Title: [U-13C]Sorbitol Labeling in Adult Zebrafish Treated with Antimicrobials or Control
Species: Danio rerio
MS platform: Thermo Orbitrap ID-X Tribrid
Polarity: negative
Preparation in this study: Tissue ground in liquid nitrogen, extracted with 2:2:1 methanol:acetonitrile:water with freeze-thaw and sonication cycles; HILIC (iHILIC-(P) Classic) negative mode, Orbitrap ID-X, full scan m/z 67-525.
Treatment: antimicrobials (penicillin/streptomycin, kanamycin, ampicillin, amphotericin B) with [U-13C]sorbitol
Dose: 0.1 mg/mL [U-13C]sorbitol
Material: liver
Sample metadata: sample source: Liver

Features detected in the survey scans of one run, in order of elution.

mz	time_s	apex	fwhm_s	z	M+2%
188.951	138	1.7e4	2	-	-
201.113	138	1.7e4	3	-	-
452.279	138	1.7e4	2	-	-
155.071	138	1.7e4	3	-	-
199.061	138	1.6e4	2	-	-
213.077	138	1.6e4	2	-	-
96.960	138	1.5e4	2	-	-
215.092	138	1.5e4	2	-	-
127.897	138	1.4e4	2	-	-
105.970	138	1.4e4	3	-	-
99.020	138	1.3e4	5	-	-
436.283	138	1.2e4	2	-	-
241.011	138	1.1e4	2	-	-
203.129	138	1.1e4	2	-	-
189.077	138	1.1e4	3	-	-
239.092	138	1.0e4	3	-	-
290.107	138	9.9e3	2	-	-
177.055	138	9.5e3	3	-	-
165.055	138	9.2e3	2	-	-
861.549	138	8.5e3	3	-	-
227.201	138	8.2e3	32	-	-
333.091	138	8.0e3	1	-	-
545.279	138	8.0e3	2	-	-
478.293	138	7.7e3	2	-	-
358.296	138	7.6e3	3	-	-
217.071	138	6.9e3	2	-	-
860.544	138	6.9e3	3	-	-
568.268	138	6.8e3	2	-	-
582.377	138	6.8e3	3	-	-
217.119	138	6.8e3	2	-	-
212.834	138	6.7e3	2	-	-
103.957	138	6.6e3	3	-	-
105.955	138	6.5e3	3	-	-
392.193	138	6.3e3	3	-	-
301.121	138	6.3e3	2	-	-
175.061	138	6.3e3	3	-	-
87.045	138	6.1e3	4	-	-
80.974	138	6.1e3	3	-	-
141.055	138	6.0e3	3	-	-
179.092	138	5.8e3	2	-	-
186.113	138	5.5e3	3	-	-
304.112	138	5.5e3	2	-	-
243.123	138	5.5e3	3	-	-
138.019	138	5.4e3	3	-	-
223.797	138	5.4e3	2	-	-
144.066	138	5.4e3	3	-	-
178.051	138	5.3e3	3	-	-
153.055	138	5.1e3	2	-	-
109.041	138	5.1e3	4	-	-
257.102	138	4.8e3	2	-	-
277.156	138	4.6e3	2	-	-
128.010	138	3.8e3	3	-	-
231.087	138	3.7e3	5	-	-
213.186	138	3.3e3	8	-	-
219.175	138	3.0e3	6	-	-
135.971	139	5.4e4	2	-	-
145.050	139	3.0e4	9	-	-
296.082	139	3.0e4	3	1	-
255.088	139	2.9e4	2	2	-
132.868	139	1.8e4	3	-	-
177.040	139	1.7e4	3	-	-
99.009	139	1.4e4	3	-	-
110.024	139	1.3e4	2	-	-
268.030	139	1.2e4	3	-	-
497.167	139	1.1e4	3	-	-
161.082	139	1.1e4	2	-	-
332.058	139	9.7e3	2	-	-
174.956	139	9.6e3	2	-	-
309.172	139	9.0e3	3	-	-
167.071	139	8.3e3	3	-	-
643.289	139	7.8e3	2	-	-
132.923	139	6.4e3	4	-	-
228.033	139	6.3e3	3	-	-
133.066	139	5.8e3	2	-	-
140.071	139	5.6e3	3	-	-
524.300	139	5.6e3	2	-	-
169.063	139	5.3e3	3	-	-
134.865	139	4.5e3	6	-	-
259.118	139	3.8e3	4	-	-
134.047	139	4.0e4	3	-	-
359.078	139	7.2e3	3	-	-
76.970	139	4.9e3	7	-	-
166.051	139	4.0e3	2	-	-
135.045	140	9.5e3	6	-	-
418.326	140	2.6e3	3	-	-
73.030	140	1.4e4	5	-	-
96.970	141	2.7e3	3	-	-
95.025	141	2.7e3	8	-	-
115.040	142	4.3e4	4	-	-
147.066	142	8.0e3	8	-	-
200.129	142	5.5e3	6	-	-
147.030	142	3.8e3	4	-	-
192.087	143	2.8e3	4	-	-
141.020	144	1.3e4	29	-	-
127.001	144	4.7e3	76	-	-
146.968	144	2.5e3	7	-	-
118.993	145	1.5e4	31	-	-
125.900	145	1.0e4	13	-	-
82.041	145	6.2e3	7	-	-
136.863	145	2.4e3	2	-	-
